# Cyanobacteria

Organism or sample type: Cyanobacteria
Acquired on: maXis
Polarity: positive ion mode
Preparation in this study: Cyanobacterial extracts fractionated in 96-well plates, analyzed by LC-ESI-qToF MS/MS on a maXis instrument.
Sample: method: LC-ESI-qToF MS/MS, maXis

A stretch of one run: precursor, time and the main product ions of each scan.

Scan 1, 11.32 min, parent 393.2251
ProductMz:
158.9613; 167.0337; 169.1600; 173.1306; 191.0000; 203.1837; 218.1861; 226.9569; 241.1906; 289.1362; 332.1628; 352.7938; 391.1852
I:
47; 47; 52; 45; 65; 65; 61; 100; 79; 74; 47; 51; 69

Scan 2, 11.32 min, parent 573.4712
ProductMz:
65.9519; 107.0838; 177.1632; 200.9487; 237.2167; 243.1201; 263.1611; 266.1622; 271.1726; 303.2925; 317.2068; 475.2898; 503.1659; 507.4310; 530.5290; 531.5344; 532.5526; 542.2183; 570.3198; 570.4385; 571.3186; 571.4532
I:
50; 55; 51; 50; 56; 66; 49; 50; 48; 50; 62; 49; 52; 57; 100; 50; 76; 57; 49; 71; 78; 84

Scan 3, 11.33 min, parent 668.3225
ProductMz:
226.9514; 294.9370; 362.9312; 430.9124; 558.3699; 559.3748; 560.3780; 594.3458; 595.3503; 596.3435; 630.3231; 631.3264; 632.3214; 633.3235; 634.3135; 664.3868; 665.3713; 666.2988
I:
21; 3; 9; 5; 10; 3; 3; 16; 6; 16; 11; 5; 5; 5; 5; 3; 4; 100

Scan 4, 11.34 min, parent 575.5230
ProductMz:
213.1880; 226.9449; 266.1396; 317.2008; 323.1636; 343.8865; 371.1575; 371.4068; 388.0791; 437.2491; 439.1656; 442.9064; 460.4468; 461.1688; 486.3661; 489.4300; 509.3952; 532.3874; 572.4620; 573.3473; 573.3961; 573.4518
I:
24; 20; 24; 27; 18; 19; 30; 20; 23; 21; 20; 22; 28; 19; 19; 28; 20; 19; 29; 25; 34; 100

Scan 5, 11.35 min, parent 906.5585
ProductMz:
123.1230; 158.9663; 226.9505; 262.1770; 294.9395; 362.9256; 489.1837; 494.5795; 498.8957; 566.8939; 607.4562; 619.2924; 634.8724; 651.2770; 751.4345; 770.8543; 838.8500; 888.5220; 889.5007; 890.5062; 903.5747; 904.5594
I:
31; 29; 100; 33; 41; 50; 29; 37; 37; 39; 30; 38; 74; 30; 33; 35; 33; 33; 37; 39; 38; 75

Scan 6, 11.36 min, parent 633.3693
ProductMz:
90.9805; 158.9635; 226.9493; 294.9348; 362.9250; 363.9238; 430.9122; 498.8936; 515.4400; 516.4423; 517.4520; 553.4156; 553.4694; 588.3784; 595.3691; 596.3647; 597.3656; 598.3755; 630.3315; 630.5203; 631.3433; 631.4503
I:
4; 7; 27; 4; 25; 4; 22; 6; 48; 11; 5; 3; 3; 3; 9; 3; 7; 3; 7; 5; 100; 6

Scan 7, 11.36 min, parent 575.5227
ProductMz:
165.0867; 184.8933; 226.9461; 228.9547; 239.9831; 306.8853; 317.2087; 405.2287; 420.0862; 449.3455; 461.4394; 489.4353; 490.4272; 506.3485; 507.4015; 507.4329; 558.4696; 572.4419; 573.3622; 573.4467; 573.4952; 573.8314
I:
20; 19; 20; 22; 23; 21; 22; 20; 20; 22; 30; 24; 32; 29; 22; 31; 24; 27; 33; 100; 32; 20

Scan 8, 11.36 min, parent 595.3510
ProductMz:
177.1264; 226.9504; 243.2469; 250.1490; 296.2622; 362.9298; 503.2444; 505.2627; 522.2902; 523.3005; 525.2841; 526.2777; 538.5760; 541.2953; 549.2893; 550.2888; 553.5135; 568.2936; 569.3014; 592.4667; 592.4995; 593.6569
I:
29; 100; 30; 30; 32; 70; 73; 29; 32; 38; 61; 38; 38; 38; 34; 29; 61; 34; 33; 58; 79; 33

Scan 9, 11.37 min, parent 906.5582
ProductMz:
90.9767; 226.9534; 294.9298; 300.9706; 362.9305; 391.3077; 414.1233; 480.0558; 486.8874; 494.5626; 498.9105; 501.4207; 559.2318; 566.8862; 634.8820; 651.2658; 702.8578; 770.8409; 863.5181; 903.4811; 903.5667; 904.5624
I:
26; 100; 41; 23; 23; 25; 23; 43; 23; 25; 31; 34; 26; 35; 39; 25; 26; 36; 23; 23; 54; 33

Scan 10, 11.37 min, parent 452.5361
ProductMz:
106.0727; 111.1206; 135.0015; 165.0867; 185.8878; 213.2253; 214.2495; 215.2587; 231.1432; 242.2750; 256.3026; 264.0941; 270.8481; 320.8557; 337.1610; 371.1489; 383.1732; 384.2844; 401.9301; 409.2451; 413.2044; 450.1601
I:
48; 92; 46; 54; 67; 51; 56; 53; 59; 100; 51; 46; 51; 47; 48; 46; 48; 46; 56; 66; 48; 72

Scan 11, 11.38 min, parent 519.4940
ProductMz:
349.1977; 482.6680; 517.3663; 517.4580
I:
5; 3; 4; 100

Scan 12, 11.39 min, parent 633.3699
ProductMz:
122.1003; 138.0878; 158.9622; 226.9505; 279.1521; 295.9508; 343.8417; 362.9240; 430.9103; 515.4453; 516.4452; 517.4504; 551.4191; 569.2994; 595.3597; 609.5419; 630.2869; 630.4685; 630.5142; 631.3433; 631.4421; 631.5392
I:
11; 10; 19; 35; 10; 10; 10; 33; 29; 49; 27; 13; 13; 16; 11; 12; 12; 12; 13; 100; 24; 16

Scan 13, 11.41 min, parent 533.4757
ProductMz:
226.9528; 530.5270; 531.3896; 531.4494; 531.5300
I:
50; 100; 28; 28; 59

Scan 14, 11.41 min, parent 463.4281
ProductMz:
107.0860; 137.0354; 149.0270; 158.0147; 158.9608; 226.9531; 228.9104; 267.1376; 305.2858; 308.8221; 348.0219; 362.9334; 365.2842; 393.2153; 401.3493; 416.4529; 429.4234; 434.3288; 460.4135; 461.1716; 461.2803; 461.3966
I:
80; 48; 59; 46; 93; 59; 48; 54; 46; 49; 51; 100; 46; 52; 42; 48; 43; 42; 84; 52; 49; 53

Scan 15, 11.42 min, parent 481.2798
ProductMz:
124.1234; 224.2399; 226.0860; 226.9542; 237.1160; 248.2115; 257.2763; 271.3111; 272.1543; 279.1462; 279.2049; 287.1569; 367.1886; 440.4434; 441.3030; 442.3543; 444.0942; 461.4729; 478.2761; 478.7986; 479.1340; 479.4014
I:
51; 59; 53; 64; 47; 51; 42; 47; 48; 43; 53; 48; 53; 42; 74; 44; 57; 54; 56; 51; 65; 100

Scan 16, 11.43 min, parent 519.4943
ProductMz:
226.9542; 235.1271; 312.9281; 349.1957; 350.2060; 376.2921; 441.2920; 479.6791; 515.6683; 516.4019; 516.4472; 516.5188; 517.2370; 517.2861; 517.3718; 517.4593; 517.6951
I:
5; 4; 3; 13; 4; 4; 4; 4; 3; 3; 5; 3; 3; 4; 8; 100; 3

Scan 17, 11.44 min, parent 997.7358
ProductMz:
136.0819; 198.0453; 226.1396; 226.9479; 265.9599; 297.1927; 320.8856; 360.8702; 362.9315; 389.8423; 430.9113; 494.5617; 495.5717; 498.9072; 517.4596; 524.8459; 563.2704; 571.2388; 685.4652; 849.6144; 994.6717; 995.6742
I:
46; 43; 55; 61; 46; 44; 44; 47; 59; 45; 48; 100; 94; 45; 44; 45; 60; 51; 77; 48; 55; 44

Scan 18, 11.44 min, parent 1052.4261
ProductMz:
153.0458; 327.7097; 362.9269; 400.0588; 411.1657; 430.9095; 532.1773; 538.4814; 561.2827; 563.2796; 583.2313; 589.2809; 590.2835; 591.2811; 592.2874; 593.3153; 615.4796; 621.3069; 1048.7666; 1049.4314; 1049.6473; 1050.3900
I:
5; 5; 6; 5; 5; 7; 5; 6; 10; 5; 5; 100; 55; 10; 6; 5; 5; 7; 5; 8; 7; 12

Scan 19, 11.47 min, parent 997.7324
ProductMz:
158.9630; 170.1167; 226.9518; 228.9614; 271.0750; 315.1567; 315.2380; 339.9122; 362.9205; 379.8972; 380.1765; 388.8578; 494.5585; 498.3874; 559.2642; 596.3677; 601.2380; 787.8353; 789.4226; 794.4073; 864.7809; 995.6918
I:
45; 50; 100; 46; 43; 43; 43; 53; 68; 44; 50; 42; 88; 54; 53; 51; 43; 56; 44; 43; 43; 52

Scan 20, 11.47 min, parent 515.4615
ProductMz:
226.9476; 243.9465; 320.8709; 335.2170; 362.9331; 376.9740; 381.3086; 386.6692; 407.1192; 413.4241; 417.3019; 419.6633; 469.3557; 471.3759; 476.3824; 478.2976; 480.0359; 497.3705; 497.4237; 501.3688; 513.2889; 513.3871
I:
57; 40; 38; 30; 38; 39; 34; 31; 33; 31; 33; 33; 31; 31; 39; 33; 29; 30; 29; 29; 30; 100

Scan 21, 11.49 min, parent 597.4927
ProductMz:
94.0626; 97.0979; 131.0829; 147.0794; 158.9648; 226.9469; 293.1530; 294.9387; 314.1848; 340.3543; 362.9232; 377.2240; 430.9219; 487.4891; 492.5424; 550.6938; 560.4937; 583.7332; 591.1184; 594.5590; 595.3817; 595.5793
I:
11; 12; 11; 14; 23; 37; 12; 12; 12; 24; 32; 12; 12; 12; 13; 15; 14; 11; 12; 14; 100; 12

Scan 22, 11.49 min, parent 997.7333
ProductMz:
107.9689; 226.9515; 243.9364; 344.1845; 362.9226; 363.9412; 430.9780; 494.5702; 494.8331; 495.5622; 529.2495; 547.4060; 568.3096; 671.3030; 684.8346; 685.4594; 686.4675; 752.5238; 929.6833; 982.6296; 993.6068; 995.6813
I:
27; 70; 27; 27; 43; 33; 35; 99; 41; 37; 36; 27; 36; 28; 27; 100; 35; 28; 30; 27; 27; 38

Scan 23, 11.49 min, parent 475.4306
ProductMz:
135.1102; 151.0792; 160.0798; 167.0642; 182.0303; 186.0832; 190.1532; 268.9613; 276.2365; 292.7646; 299.6771; 338.9320; 410.2723; 431.3458; 431.3789; 433.3875; 459.4510; 472.3081; 472.4725; 473.1086; 473.2558; 473.3408
I:
63; 73; 58; 76; 58; 56; 84; 58; 60; 71; 79; 61; 61; 85; 64; 58; 84; 66; 100; 63; 76; 58

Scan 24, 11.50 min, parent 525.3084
ProductMz:
76.0480; 158.9687; 184.8878; 226.9485; 242.2824; 254.2800; 270.3111; 282.3107; 320.8590; 337.1573; 369.4139; 388.8430; 403.2878; 414.7795; 443.3409; 449.3875; 451.3854; 480.5141; 482.9909; 522.5935; 523.3801; 523.5999
I:
5; 6; 6; 11; 5; 9; 6; 6; 6; 6; 6; 5; 5; 5; 5; 5; 5; 5; 6; 100; 8; 58

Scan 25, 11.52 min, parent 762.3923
ProductMz:
91.0546; 121.0971; 226.9465; 287.2366; 527.1968; 539.2397; 541.2070; 556.2374; 556.7538; 587.2511; 627.4834; 631.5382; 640.2921; 642.2740; 657.2766; 693.4731; 727.5014; 732.3376; 760.3018; 760.4254; 760.5020; 760.5653
I:
76; 69; 96; 79; 99; 100; 71; 68; 76; 83; 64; 76; 93; 78; 96; 92; 83; 81; 68; 65; 87; 89

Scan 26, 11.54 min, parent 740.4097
ProductMz:
109.1003; 287.2342; 459.2146; 559.2681; 560.2719; 561.2762; 562.2795; 587.2623; 588.2657; 589.2670; 619.2912; 620.2939; 621.2972; 738.3796
I:
4; 3; 3; 66; 32; 5; 3; 18; 7; 3; 100; 45; 11; 3

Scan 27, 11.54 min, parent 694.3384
ProductMz:
184.9014; 226.9493; 236.0559; 556.7637; 586.3922; 620.3602; 621.3590; 622.3537; 624.3632; 656.3317; 657.3404; 658.3334; 659.3372; 660.3320; 661.3296; 690.7822; 691.2796; 691.4584; 691.6331; 692.2396; 692.3120; 692.7925
I:
5; 6; 4; 6; 7; 30; 9; 24; 5; 26; 18; 65; 26; 19; 15; 7; 5; 10; 4; 6; 100; 4

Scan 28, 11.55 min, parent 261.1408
ProductMz:
127.0313; 172.9627; 178.9874; 199.0540; 226.1536; 242.1524; 243.0824; 247.1832; 259.0819; 259.1269
I:
72; 100; 63; 63; 88; 91; 84; 75; 63; 98

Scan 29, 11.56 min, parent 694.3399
ProductMz:
620.3565; 621.3625; 622.3574; 656.3344; 657.3411; 658.3333; 659.3370; 660.3315; 692.3151
I:
7; 5; 5; 11; 7; 12; 6; 4; 100

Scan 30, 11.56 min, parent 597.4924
ProductMz:
143.0262; 158.9614; 190.9172; 226.9494; 257.1000; 283.2711; 294.9416; 296.2419; 412.3636; 430.9135; 463.4095; 469.2469; 474.7729; 488.3425; 494.5558; 533.4556; 547.4717; 566.8971; 578.5330; 594.4752; 595.3763; 595.4741
I:
16; 19; 17; 48; 16; 19; 17; 18; 18; 24; 25; 17; 19; 17; 19; 22; 20; 16; 17; 27; 100; 42

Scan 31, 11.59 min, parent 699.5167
ProductMz:
158.9651; 226.9496; 287.2359; 362.9259; 430.2618; 430.9112; 478.3310; 498.8996; 566.8922; 657.3003; 659.3404; 660.3189; 661.3368; 664.4470; 678.7754; 691.0679; 695.3044; 695.9897; 696.3083; 697.3109; 697.4076; 697.4466
I:
31; 89; 30; 28; 18; 43; 18; 29; 51; 21; 27; 17; 28; 17; 19; 17; 24; 23; 100; 57; 24; 34

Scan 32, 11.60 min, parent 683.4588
ProductMz:
120.0853; 158.9629; 226.1117; 226.9457; 244.1790; 252.8761; 272.1992; 326.9665; 362.9245; 477.2521; 572.3861; 574.3905; 608.3603; 610.3405; 612.3553; 617.4670; 640.2802; 648.2988; 660.5077; 680.2968; 681.3163; 681.5939
I:
33; 99; 33; 100; 38; 34; 43; 33; 52; 34; 60; 48; 46; 77; 37; 50; 46; 35; 38; 48; 77; 32

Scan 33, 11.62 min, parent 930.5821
ProductMz:
226.9092; 345.2312; 362.8668; 430.8342; 432.0013; 473.1432; 488.1236; 494.4748; 495.4753; 522.0736; 533.3518; 534.3655; 535.1281; 549.1445; 551.1448; 594.2740; 636.1812; 637.1728; 709.1088; 916.4003; 927.3564; 927.3989
I:
42; 34; 37; 40; 82; 38; 36; 35; 46; 30; 56; 35; 41; 34; 38; 29; 100; 48; 30; 65; 44; 36

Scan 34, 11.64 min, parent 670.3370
ProductMz:
158.9051; 204.1067; 226.8648; 265.8581; 288.1361; 311.1817; 450.9905; 533.2547; 534.2592; 535.2560; 596.1492; 597.1449; 598.1370; 599.1415; 600.1373; 632.0996; 634.1025; 635.1038; 667.0471; 667.1520; 668.0761; 668.1512
I:
19; 14; 32; 16; 17; 16; 14; 71; 39; 19; 76; 75; 34; 38; 28; 35; 26; 20; 16; 27; 100; 14

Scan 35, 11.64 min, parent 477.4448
ProductMz:
109.0244; 165.0273; 172.0562; 186.0162; 197.0362; 231.9986; 253.1870; 270.8749; 326.7587; 340.0529; 346.9791; 371.8513; 372.1528; 431.1938; 433.1762; 433.2508; 435.1996; 456.1997; 474.1508; 475.1500; 475.2413; 475.3258
I:
42; 44; 42; 38; 32; 33; 35; 52; 32; 33; 39; 41; 35; 100; 37; 48; 56; 29; 60; 67; 100; 38

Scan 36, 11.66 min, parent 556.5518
ProductMz:
226.9086; 435.3407; 451.3318; 452.3342; 461.3537; 467.3610; 468.3607; 489.3546; 491.3622; 493.3725; 494.3748; 508.4514; 509.4589; 511.3756; 512.3782; 553.2831; 553.3584; 553.5032; 553.7822; 554.2724; 554.3400; 554.3785
I:
20; 47; 84; 55; 22; 95; 25; 20; 18; 100; 43; 33; 31; 37; 29; 48; 24; 14; 20; 24; 38; 17

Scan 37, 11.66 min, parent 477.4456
ProductMz:
134.0771; 158.9327; 165.0341; 211.1695; 226.9046; 281.1970; 313.0432; 366.0394; 392.7073; 435.2868; 441.3615; 443.3748; 448.3965; 456.2902; 464.1199; 474.2194; 474.7136; 475.1950; 475.2522; 475.2923; 475.3380; 475.4293
I:
41; 49; 39; 49; 88; 46; 43; 46; 40; 46; 41; 49; 45; 43; 39; 42; 60; 46; 100; 47; 59; 43

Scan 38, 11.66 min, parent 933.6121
ProductMz:
226.9096; 336.8742; 420.0090; 473.1499; 487.1246; 491.1492; 506.1709; 533.1440; 533.3581; 546.1681; 549.1524; 550.1581; 551.1662; 563.1541; 577.1702; 605.1709; 636.1760; 637.1833; 638.1804; 665.1735; 691.1917; 931.3735
I:
55; 34; 37; 55; 80; 31; 55; 35; 76; 41; 57; 100; 51; 38; 40; 41; 96; 97; 33; 48; 63; 41

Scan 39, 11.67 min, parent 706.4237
ProductMz:
226.9094; 287.1822; 362.8560; 430.8342; 473.1514; 474.1476; 515.1411; 531.1595; 532.1525; 539.1771; 551.2300; 559.1694; 560.1716; 561.1698; 587.1548; 588.1514; 619.1777; 620.1843; 621.1881; 622.1846; 633.2003; 704.1355
I:
8; 4; 5; 4; 6; 5; 5; 3; 3; 3; 4; 70; 25; 12; 19; 10; 100; 36; 7; 3; 3; 4

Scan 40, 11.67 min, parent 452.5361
ProductMz:
95.0714; 123.0897; 174.9764; 181.1611; 191.9953; 199.1278; 211.1637; 221.1905; 245.1313; 247.8997; 248.0940; 292.9064; 297.7799; 358.6562; 386.9041; 401.3382; 409.2684; 413.0657; 414.2111; 419.3493; 435.3865; 450.4384
I:
51; 47; 47; 52; 52; 56; 48; 56; 53; 54; 54; 47; 67; 47; 69; 100; 49; 51; 57; 80; 51; 52

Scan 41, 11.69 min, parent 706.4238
ProductMz:
158.9639; 226.9538; 287.2370; 430.9131; 459.2212; 460.2230; 473.2343; 486.1949; 513.4915; 514.2280; 531.2238; 559.2703; 560.2723; 561.2751; 587.2673; 588.2675; 619.2910; 620.2955; 621.3000; 663.4460; 704.2629; 704.4824
I:
5; 17; 4; 4; 4; 4; 9; 4; 4; 4; 4; 84; 29; 5; 12; 10; 100; 45; 17; 5; 5; 4

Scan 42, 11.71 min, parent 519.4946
ProductMz:
216.9234; 226.9451; 270.3236; 383.3619; 396.3889; 441.2961; 452.2039; 455.3099; 462.6583; 475.4601; 485.2804; 487.4979; 490.4665; 505.5102; 516.3672; 516.4329; 516.4836; 517.2185; 517.2585; 517.3674; 517.4577; 517.5221
I:
28; 28; 26; 16; 17; 27; 18; 17; 17; 16; 17; 17; 17; 30; 21; 21; 41; 18; 17; 69; 100; 17

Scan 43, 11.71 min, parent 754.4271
ProductMz:
226.9484; 287.2364; 473.2342; 559.2713; 560.2749; 561.2859; 587.2633; 588.2737; 633.3090; 634.3109; 635.3150
I:
4; 3; 4; 100; 31; 6; 17; 11; 92; 34; 12

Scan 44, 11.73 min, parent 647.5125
ProductMz:
107.0882; 149.0952; 189.1236; 226.9552; 227.1343; 235.1343; 243.1238; 295.1683; 307.1562; 348.2598; 362.9254; 394.1493; 431.3974; 449.1323; 542.1824; 598.4310; 598.5869; 611.4028; 611.8901; 644.3867; 645.2949; 645.4976
I:
57; 61; 57; 87; 61; 59; 62; 68; 57; 88; 92; 62; 66; 60; 61; 60; 61; 59; 63; 57; 89; 100

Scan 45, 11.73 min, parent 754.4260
ProductMz:
559.2710; 560.2725; 587.2670; 633.3098; 634.3119; 635.3156
I:
17; 7; 4; 100; 37; 9

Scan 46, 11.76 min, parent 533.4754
ProductMz:
158.9631; 226.9506; 294.9413; 477.4012; 489.4242; 490.4231; 498.8939; 505.7992; 507.9948; 509.0585; 530.3270; 530.4418; 530.5215; 530.8246; 531.3641; 531.4047; 531.4487; 531.4672; 531.5294; 531.8536
I:
18; 100; 16; 10; 16; 13; 13; 12; 10; 11; 12; 10; 33; 12; 29; 12; 29; 39; 29; 11

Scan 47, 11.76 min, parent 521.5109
ProductMz:
91.9935; 182.8858; 184.8869; 237.1096; 251.2495; 252.8732; 268.3032; 270.3143; 380.4248; 388.9423; 404.9134; 445.3560; 473.0018; 483.3642; 485.2783; 486.3268; 500.3352; 512.6888; 519.3955; 519.4744; 519.5475; 519.8201
I:
12; 12; 12; 12; 13; 11; 21; 14; 12; 15; 17; 12; 12; 12; 13; 16; 17; 14; 13; 100; 21; 14

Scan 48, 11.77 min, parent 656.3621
ProductMz:
153.1391; 219.9774; 257.1100; 267.2154; 323.2138; 362.1448; 417.3465; 503.2510; 516.7481; 521.4874; 535.3997; 578.3331; 586.4020; 612.4456; 620.3596; 621.3612; 622.3623; 623.3540; 640.6458; 653.4080; 654.3138; 654.5305
I:
26; 29; 27; 27; 26; 27; 25; 25; 30; 27; 26; 27; 29; 30; 100; 51; 77; 26; 26; 27; 33; 40

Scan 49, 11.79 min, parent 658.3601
ProductMz:
143.0432; 151.0308; 176.1793; 177.1236; 200.9489; 263.2676; 277.2870; 303.3275; 377.3103; 487.3721; 525.2434; 584.3862; 611.5300; 620.3617; 621.3698; 622.3533; 622.4375; 623.3655; 624.3688; 655.4191; 655.5268; 656.3387
I:
7; 6; 6; 6; 6; 7; 8; 7; 6; 6; 6; 7; 7; 49; 26; 30; 7; 14; 10; 7; 12; 100

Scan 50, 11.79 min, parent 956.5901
ProductMz:
158.9618; 198.1290; 226.9547; 258.1068; 271.0848; 294.7612; 315.0084; 430.9166; 494.5637; 521.4962; 536.4771; 538.2338; 559.2242; 572.2254; 576.2197; 854.5515; 921.5683; 938.5375; 940.5411; 953.5251; 953.5653; 954.5345
I:
29; 31; 26; 26; 32; 31; 27; 58; 48; 28; 35; 35; 31; 32; 52; 27; 40; 30; 28; 34; 32; 100

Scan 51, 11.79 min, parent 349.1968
ProductMz:
216.9299; 246.2586; 307.1489; 327.0791; 330.7681; 333.3140; 347.1306; 347.1693; 347.2253; 347.2549
I:
92; 59; 92; 80; 100; 64; 66; 86; 54; 64

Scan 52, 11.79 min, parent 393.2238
ProductMz:
137.8309; 149.0974; 226.9494; 284.3005; 295.0859; 297.2472; 353.0746; 354.7970; 357.3170; 390.1799; 391.1688; 391.2637; 391.3562
I:
52; 55; 100; 46; 60; 46; 43; 63; 43; 60; 34; 86; 55

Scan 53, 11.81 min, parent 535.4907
ProductMz:
265.9618; 532.4529; 533.4547
I:
5; 3; 100

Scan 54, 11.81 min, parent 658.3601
ProductMz:
149.0952; 158.9670; 226.9515; 237.1101; 251.1284; 304.2854; 331.2610; 341.0512; 354.8838; 614.4106; 617.4316; 620.3560; 620.9131; 621.3562; 622.3552; 623.3646; 624.3619; 655.3271; 655.4147; 656.3403; 656.4543; 656.5259
I:
8; 6; 6; 7; 7; 7; 6; 6; 9; 11; 6; 28; 6; 20; 19; 11; 12; 8; 7; 100; 8; 7

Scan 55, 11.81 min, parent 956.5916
ProductMz:
226.9521; 294.1776; 294.9394; 346.1571; 360.3298; 361.3392; 517.2198; 522.6088; 543.2351; 553.2309; 597.2390; 613.2203; 658.2927; 870.5336; 894.5435; 914.5364; 920.5825; 939.5636; 941.5623; 953.6662; 954.5353; 954.6198
I:
100; 41; 64; 40; 41; 49; 54; 44; 52; 54; 44; 48; 47; 41; 39; 47; 98; 42; 51; 66; 57; 45

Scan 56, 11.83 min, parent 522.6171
ProductMz:
184.8806; 216.9225; 317.0821; 320.8687; 366.3617; 388.8607; 406.9390; 455.2796; 480.5147; 481.1491; 481.5185; 483.6807; 485.7747; 492.6861; 492.7788; 498.1926; 519.3368; 519.4009; 519.4713; 519.5851; 520.4744; 520.5773
I:
15; 18; 15; 23; 17; 26; 15; 15; 100; 16; 29; 21; 15; 16; 15; 16; 19; 22; 53; 20; 83; 38

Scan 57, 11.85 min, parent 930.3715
ProductMz:
216.9243; 487.2076; 488.2173; 506.2659; 517.2682; 519.2689; 545.2535; 547.2844; 550.2575; 551.2595; 574.2604; 575.2717; 577.2820; 603.2512; 605.2761; 636.2933; 637.3008; 665.3018; 677.2991; 733.3617; 927.6044; 928.4130
I:
11; 50; 15; 13; 14; 14; 17; 11; 39; 20; 15; 16; 15; 14; 20; 100; 41; 21; 12; 12; 13; 14

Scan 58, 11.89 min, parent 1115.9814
ProductMz:
535.4667; 536.4692; 537.4743; 538.4802; 603.4553; 604.4579
I:
100; 42; 8; 3; 21; 12

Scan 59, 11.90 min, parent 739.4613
ProductMz:
158.9626; 159.9690; 165.1250; 177.1892; 188.1604; 226.9501; 235.1273; 287.2259; 377.1967; 402.7762; 430.2798; 458.0611; 463.3026; 469.9104; 477.4213; 535.4680; 535.6097; 536.4708; 537.4800; 538.4767; 657.4672; 737.5057
I:
10; 8; 4; 3; 4; 31; 4; 4; 5; 5; 4; 3; 4; 5; 4; 100; 4; 27; 10; 4; 4; 7

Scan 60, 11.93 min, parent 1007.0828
ProductMz:
90.9766; 105.0685; 226.9494; 291.3026; 302.1799; 363.6600; 427.4264; 454.3923; 477.4471; 478.4872; 494.5613; 495.4678; 495.5687; 496.5663; 498.9055; 513.4847; 527.1998; 535.4698; 536.4766; 537.4667; 545.2378; 602.5538
I:
5; 5; 18; 4; 4; 5; 4; 4; 7; 4; 100; 5; 35; 10; 6; 12; 4; 11; 9; 7; 4; 4

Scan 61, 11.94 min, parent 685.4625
ProductMz:
208.1167; 217.0727; 224.0968; 230.1714; 243.1756; 297.2639; 321.3194; 347.2560; 360.1143; 374.3531; 429.3750; 486.3752; 535.6090; 536.6229; 537.6286; 561.7879; 613.6948; 617.2800; 654.5208; 667.0619; 683.6046; 683.7382
I:
13; 13; 14; 15; 14; 13; 16; 12; 12; 15; 12; 12; 24; 13; 13; 16; 16; 17; 13; 14; 100; 22

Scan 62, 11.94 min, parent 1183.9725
ProductMz:
315.0668; 349.2656; 365.0302; 480.3143; 484.3405; 506.2855; 535.6067; 536.6083; 537.6166; 669.6451; 672.6219; 764.5093; 877.6173; 878.6349; 908.6501; 909.6716; 929.8001; 1161.8973; 1162.9520; 1178.9421; 1180.9578; 1181.9600
I:
5; 5; 5; 6; 5; 5; 100; 49; 9; 8; 11; 6; 5; 6; 5; 5; 5; 5; 7; 5; 7; 9

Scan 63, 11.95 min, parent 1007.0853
ProductMz:
159.0016; 177.2081; 197.2359; 227.0084; 296.0263; 348.3511; 363.0219; 380.3853; 402.0330; 431.0368; 494.6889; 495.6956; 496.6869; 499.0228; 514.6146; 535.5988; 536.6060; 621.3717; 635.0315; 662.4634; 767.4456; 1004.9137
I:
6; 4; 4; 26; 5; 5; 4; 4; 5; 6; 100; 49; 16; 16; 4; 14; 7; 4; 6; 4; 4; 4
